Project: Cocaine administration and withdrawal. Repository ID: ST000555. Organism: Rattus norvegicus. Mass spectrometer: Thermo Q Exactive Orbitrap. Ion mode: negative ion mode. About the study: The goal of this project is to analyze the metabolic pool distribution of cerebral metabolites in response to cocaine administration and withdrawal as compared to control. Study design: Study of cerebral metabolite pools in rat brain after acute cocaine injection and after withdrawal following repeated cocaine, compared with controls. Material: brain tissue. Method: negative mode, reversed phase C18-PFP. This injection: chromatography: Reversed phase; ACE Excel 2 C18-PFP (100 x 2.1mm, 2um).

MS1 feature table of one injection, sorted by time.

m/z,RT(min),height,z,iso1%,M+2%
193.1,4.78,6.1e3,-,-,-
334.7,4.79,1.2e4,-,-,-
272.8,4.79,7.8e3,-,-,-
359.3,4.80,3.4e4,1,35,-
931.2,4.80,6.1e3,-,-,-
502.3,4.81,9.2e3,1,32,-
374.3,4.82,3.2e4,1,37,-
227.2,4.82,1.9e4,1,16,-
527.4,4.82,1.2e4,1,30,-
325.2,4.82,8.2e3,-,-,-
505.8,4.82,2.4e4,1,35,-
317.2,4.83,1.6e4,1,30,-
406.3,4.83,1.5e4,-,-,-
405.3,4.83,7.9e3,-,-,-
209.2,4.83,6.8e3,-,-,-
345.5,4.84,3.1e4,1,22,-
402.2,4.84,7.2e3,-,-,-
172.1,4.84,5.9e3,-,-,-
344.5,4.85,2.6e4,-,-,-
343.5,4.85,1.4e4,-,-,-
342.5,4.85,1.0e4,-,-,-
340.4,4.85,8.6e3,-,-,-
341.4,4.85,6.1e3,-,-,-
999.8,4.86,2.3e4,-,-,-
857.0,4.86,1.3e4,-,-,-
338.3,4.86,5.8e3,-,-,-
335.2,4.86,3.4e4,1,23,-
156.2,4.86,3.1e4,-,-,-
213.1,4.86,2.9e4,1,18,-
419.0,4.86,1.2e4,-,-,-
441.3,4.86,7.3e3,-,-,-
453.3,4.86,7.0e3,-,-,-
524.4,4.86,6.4e3,-,-,-
693.6,4.87,2.1e4,-,-,-
337.3,4.87,1.5e4,-,-,-
912.3,4.87,8.9e3,-,-,-
243.2,4.88,1.5e4,-,-,-
239.2,4.88,6.7e3,-,-,-
862.2,4.88,5.8e3,-,-,-
455.3,4.89,2.7e4,1,31,-
287.2,4.89,2.0e4,1,19,-
431.3,4.89,8.7e3,-,-,-
348.3,4.89,7.6e3,-,-,-
502.7,4.89,7.3e3,-,-,-
180.2,4.89,6.9e3,-,-,-
383.3,4.89,6.8e3,-,-,-
357.3,4.89,1.2e4,1,35,-
394.3,4.89,9.6e3,-,-,-
491.3,4.89,8.7e3,-,-,-
477.3,4.89,7.7e3,-,-,-
386.4,4.89,6.8e3,-,-,-
943.4,4.89,6.1e3,-,-,-
395.2,4.89,6.1e3,-,-,-
228.9,4.90,2.3e4,-,-,-
835.1,4.90,1.4e4,-,-,-
481.2,4.90,1.0e4,-,-,-
963.2,4.90,9.7e3,-,-,-
379.2,4.90,8.6e3,-,-,-
479.3,4.90,8.3e3,-,-,-
298.3,4.90,8.2e3,-,-,-
381.2,4.91,3.8e4,-,-,-
236.2,4.91,3.2e4,1,14,-
380.2,4.91,2.0e4,-,-,-
257.2,4.91,1.3e4,-,-,-
303.1,4.91,1.1e4,-,-,-
307.2,4.91,8.6e3,-,-,-
374.3,4.91,8.4e3,-,-,-
933.0,4.91,7.5e3,-,-,-
187.3,4.91,1.7e4,-,-,-
195.1,4.91,1.2e4,-,-,-
334.4,4.91,1.1e4,-,-,-
223.1,4.91,9.9e3,-,-,-
311.3,4.92,3.4e4,1,28,-
260.2,4.92,8.3e3,-,-,-
563.3,4.92,6.3e3,-,-,-
183.2,4.93,1.3e4,-,-,-
483.2,4.93,7.8e3,-,-,-
967.4,4.93,6.1e3,-,-,-
565.3,4.93,6.0e3,-,-,-
297.2,4.93,2.0e4,-,-,-
299.2,4.93,8.3e3,-,-,-
357.0,4.93,7.1e3,-,-,-
360.2,4.93,6.8e3,-,-,-
566.2,4.93,5.7e3,-,-,-
376.3,4.94,3.8e4,1,38,-
335.2,4.94,1.6e4,-,-,-
250.6,4.94,1.5e4,-,-,-
488.1,4.95,8.4e3,-,-,-
444.2,4.95,7.5e3,-,-,-
253.2,4.96,1.6e4,1,19,-
971.5,4.96,7.8e3,-,-,-
421.2,4.96,5.8e3,-,-,-
319.2,4.97,2.7e4,-,-,-
339.3,4.97,2.1e4,-,-,-
207.0,4.97,1.1e4,-,-,-
399.2,4.97,1.6e4,-,-,-
356.6,4.97,9.8e3,-,-,-
310.3,4.97,6.1e3,-,-,-
203.1,4.97,5.9e3,-,-,-
449.3,4.98,2.2e4,1,37,-
